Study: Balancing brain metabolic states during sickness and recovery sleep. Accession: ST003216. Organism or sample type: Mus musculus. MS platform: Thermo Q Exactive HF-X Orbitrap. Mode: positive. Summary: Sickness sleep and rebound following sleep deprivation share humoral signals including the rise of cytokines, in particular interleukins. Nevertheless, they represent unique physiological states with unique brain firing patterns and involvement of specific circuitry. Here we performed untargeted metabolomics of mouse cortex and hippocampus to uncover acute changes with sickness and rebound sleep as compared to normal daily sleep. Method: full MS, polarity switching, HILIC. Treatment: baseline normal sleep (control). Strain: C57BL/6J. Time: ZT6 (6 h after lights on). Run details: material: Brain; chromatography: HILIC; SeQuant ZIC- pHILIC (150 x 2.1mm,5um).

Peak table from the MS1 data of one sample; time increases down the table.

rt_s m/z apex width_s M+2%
1399 112.0868 1.1e6 5 -
1399 190.1073 1.0e6 105 -
1399 85.0760 7.9e5 5 -
1399 110.0712 6.9e5 5 -
1399 122.0712 6.0e5 5 -
1399 97.0760 5.3e5 5 -
1399 137.0821 3.5e5 7 -
1399 136.0869 3.5e5 5 -
1399 109.0760 2.8e5 5 -
1399 103.0865 2.6e5 5 -
1399 149.0822 2.4e5 7 -
1399 167.0927 1.9e5 6 -
1399 176.0923 1.8e5 8 -
1399 115.0865 1.7e5 9 -
1399 154.0974 1.3e5 7 -
1404 132.1019 1.5e6 36 -
1414 112.0869 1.2e6 5 -
1414 86.0600 8.6e5 116 -
1414 126.1025 7.5e5 9 -
1414 85.0760 7.4e5 5 -
1414 110.0712 7.2e5 5 -
1414 122.0713 5.4e5 5 -
1414 97.0760 5.0e5 5 -
1414 137.0822 3.4e5 6 -
1414 136.0869 3.3e5 5 -
1414 163.0978 2.8e5 5 -
1414 138.1025 2.3e5 8 -
1414 167.0927 1.6e5 8 -
1414 176.0922 1.4e5 10 -
1414 165.0771 1.3e5 21 -
1414 123.0552 1.2e5 37 -
1414 202.1077 1.2e5 9 -
1414 192.1235 1.2e5 10 -
1426 217.1069 2.2e6 94 -
1431 130.1590 2.2e6 42 -
1431 179.0927 2.0e5 10 -
1431 123.0665 1.5e5 3 -
1433 166.0974 1.3e6 61 -
1444 212.0985 3.9e5 6 -
1447 85.0760 1.5e6 7 -
1447 103.0865 4.0e5 8 -
1447 76.0392 3.0e5 6 -
1451 124.0891 1.3e5 15 -
1452 212.0901 1.6e5 14 -
1452 174.1600 1.3e5 165 -
1464 132.1019 1.7e6 79 -
1464 83.0603 1.2e6 6 -
1464 179.0926 1.5e5 9 -
1466 137.0821 2.4e5 6 -
1466 156.0768 1.3e5 10 -
1467 85.0759 3.9e5 5 -
1473 130.1590 2.7e6 6 -
1473 85.0760 1.7e6 5 -
1473 83.0603 1.6e6 14 -
1473 98.0713 9.3e5 6 -
1473 112.0869 6.2e5 6 -
1473 103.0866 5.6e5 7 -
1473 110.0713 4.8e5 5 -
1473 212.0890 2.2e5 35 -
1473 167.0927 1.6e5 8 -
1473 128.0818 1.4e5 16 -
1473 163.0978 1.3e5 18 -
1473 115.0866 1.3e5 6 -
1486 130.1590 2.9e6 18 -
1486 83.0603 1.3e6 25 -
1488 86.0600 8.6e5 35 -
1492 212.0901 2.1e5 16 -
1496 136.0215 1.1e6 123 -
1500 137.0821 2.9e5 6 -
1500 123.0664 2.2e5 9 -
1500 179.0926 1.8e5 7 -
1500 154.0974 1.2e5 31 -
1507 85.0760 1.3e6 5 -
1515 136.0215 1.0e6 8 -
1516 86.0600 8.5e5 29 -
1517 212.0891 2.2e5 19 -
1521 132.1018 1.5e6 11 -
1522 85.0760 1.1e6 5 -
1522 103.0865 4.3e5 6 -
1522 115.0867 1.3e5 10 -
1523 136.0215 1.1e6 41 -
1529 85.0760 9.9e5 5 -
1531 86.0600 8.6e5 29 -
1532 124.0969 1.2e6 7 -
1536 132.1019 1.4e6 9 -
1537 212.0894 2.1e5 42 -
1538 98.0713 1.3e6 5 -
1538 85.0760 1.0e6 5 -
1538 112.0869 8.7e5 5 -
1538 110.0713 6.8e5 5 -
1538 122.0713 5.4e5 5 -
1538 84.0556 5.2e5 5 -
1538 97.0760 4.8e5 5 -
1538 103.0866 3.3e5 5 -
1538 137.0822 3.2e5 5 -
1538 163.0978 2.0e5 5 -
1538 167.0926 1.6e5 8 -
1538 115.0865 1.2e5 7 -
1546 85.0760 1.5e6 5 -
1546 103.0866 4.9e5 6 -
1552 132.1019 1.5e6 13 -
1557 83.0603 1.2e6 9 -
